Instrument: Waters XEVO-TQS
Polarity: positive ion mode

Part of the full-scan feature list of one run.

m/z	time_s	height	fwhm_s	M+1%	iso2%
446.525	795	7.1e6	19	-	-
570.387	802	7.7e6	13	-	-
540.814	818	6.8e6	19	-	-
488.453	824	7.7e6	25	-	-
539.854	833	7.5e6	25	-	-
533.645	840	7.5e6	47	-	-
430.393	843	6.9e6	22	-	-
488.325	846	7.4e6	28	-	-
239.754	849	7.4e6	44	-	-
517.898	849	7.4e6	32	-	-
570.259	849	7.3e6	19	-	-
797.871	852	7.6e6	60	-	-
488.069	852	6.7e6	25	-	-
570.067	859	6.7e6	32	-	-
460.608	871	7.3e6	19	-	-
628.315	881	7.5e6	16	-	-
